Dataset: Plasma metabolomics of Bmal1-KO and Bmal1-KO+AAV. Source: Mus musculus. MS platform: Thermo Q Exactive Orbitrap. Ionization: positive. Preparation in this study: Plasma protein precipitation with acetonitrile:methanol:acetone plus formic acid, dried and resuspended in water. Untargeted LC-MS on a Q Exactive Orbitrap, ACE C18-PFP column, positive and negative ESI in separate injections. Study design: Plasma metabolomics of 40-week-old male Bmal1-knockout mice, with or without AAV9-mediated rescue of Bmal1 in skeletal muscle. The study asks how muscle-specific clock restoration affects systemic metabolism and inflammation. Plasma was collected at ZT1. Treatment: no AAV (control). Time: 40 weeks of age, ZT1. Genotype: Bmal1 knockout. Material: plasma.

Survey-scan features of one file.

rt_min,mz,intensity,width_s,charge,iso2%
8.59,172.133,1.4e5,12,1,-
8.59,230.138,1.0e5,7,-,-
8.60,251.185,9.8e4,5,1,-
8.60,204.123,2.1e5,3,1,-
8.60,194.115,1.7e5,11,-,-
8.60,263.105,1.2e5,3,-,-
8.60,273.166,1.1e5,4,-,-
8.60,187.096,9.9e4,5,-,-
8.61,205.097,1.0e5,3,-,-
8.61,271.114,1.4e5,3,1,-
8.61,331.226,1.1e5,4,1,-
8.62,122.547,3.3e5,1,-,-
8.62,192.065,3.2e5,2,1,-
8.62,145.122,2.0e5,9,-,-
8.65,367.247,1.2e5,2,1,-
8.66,349.237,1.3e5,2,1,-
8.67,153.054,1.3e5,3,-,-
8.67,307.114,1.3e5,3,1,-
8.68,148.039,1.5e5,5,-,-
8.69,88.040,8.9e5,3,1,-
8.69,132.029,8.5e5,3,1,-
8.69,160.024,5.4e5,3,1,-
8.69,200.016,3.3e5,2,1,-
8.69,138.013,2.8e5,3,-,-
8.69,74.024,1.9e5,3,-,-
8.69,279.136,1.4e5,3,1,-
8.69,309.020,1.4e5,3,1,-
8.69,130.024,1.0e5,2,-,-
8.69,149.521,2.9e5,3,-,-
8.69,232.985,2.6e5,4,1,-
8.70,95.086,1.3e5,8,-,-
8.70,88.076,5.4e5,232,-,-
8.71,302.122,8.1e5,3,1,2
8.71,307.078,3.9e5,2,1,-
8.71,249.075,1.9e5,3,1,-
8.71,287.200,1.7e5,3,1,-
8.71,181.083,1.6e5,4,-,-
8.71,194.065,1.1e5,3,-,-
8.71,203.051,2.0e5,3,2,-
8.71,191.544,1.2e5,3,2,-
8.71,228.031,1.1e5,3,-,-
8.72,280.153,1.7e5,2,1,-
8.72,186.148,1.5e5,3,-,-
8.73,111.081,6.2e5,3,1,-
8.74,157.086,3.2e5,4,1,-
8.74,123.044,2.9e5,4,1,-
8.74,175.096,1.5e5,3,1,-
8.74,139.075,1.0e5,142,-,-
8.76,162.055,5.8e5,2,1,-
8.76,122.547,4.9e5,2,-,-
8.77,233.091,1.0e5,2,-,-
8.82,275.138,1.4e5,2,1,-
8.82,138.055,2.1e5,3,1,-
8.83,120.044,3.8e5,3,1,-
8.83,155.106,5.9e5,3,1,-
8.84,363.215,1.0e5,3,1,-
8.84,271.114,9.7e4,3,-,-
8.84,149.045,1.7e5,5,-,-
8.84,167.055,1.6e5,5,-,-
8.84,190.071,1.2e5,5,-,-
8.86,250.146,3.0e5,3,1,-
8.87,81.521,3.6e5,3,-,-
8.90,134.060,9.3e5,3,1,-
8.90,174.055,1.1e5,3,-,-
8.91,100.510,2.0e5,8,-,-
8.91,290.141,1.4e5,2,1,-
8.92,112.018,4.4e5,33,-,-
8.92,184.985,1.6e5,6,-,-
8.92,98.014,1.3e5,2,-,-
8.92,155.070,1.3e5,5,-,-
8.92,316.211,1.2e5,3,1,-
8.92,109.522,1.2e5,10,-,-
8.93,258.148,7.7e5,3,1,-
8.94,81.521,3.2e5,6,-,-
8.95,162.091,8.3e5,3,1,-
8.95,120.081,7.5e5,3,1,-
8.95,190.086,3.8e5,3,1,-
8.95,230.078,3.0e5,3,1,-
8.95,144.038,9.7e4,3,-,-
8.96,107.070,3.9e5,4,1,-
8.96,180.159,1.8e5,3,-,-
8.96,89.060,1.7e5,5,-,-
8.96,319.128,1.1e5,2,1,-
8.97,146.060,1.2e5,3,-,-
8.98,245.128,1.2e5,2,1,-
9.01,452.736,2.0e5,3,2,-
9.02,190.049,1.2e5,3,1,-
9.04,130.065,1.5e5,3,-,-
9.04,233.091,7.3e5,3,1,-
9.06,224.037,1.6e5,3,1,-
9.06,213.146,1.0e5,3,-,-
9.06,81.521,2.9e5,4,-,-
9.07,238.107,1.1e5,3,-,-
9.07,162.054,1.0e5,3,1,-
9.10,217.106,7.6e5,4,1,-
9.10,239.088,5.2e5,3,1,-
9.10,262.164,2.0e5,3,1,-
9.11,234.133,1.3e5,3,1,-
9.11,260.185,4.5e5,2,1,-
9.11,271.114,1.1e5,4,1,-
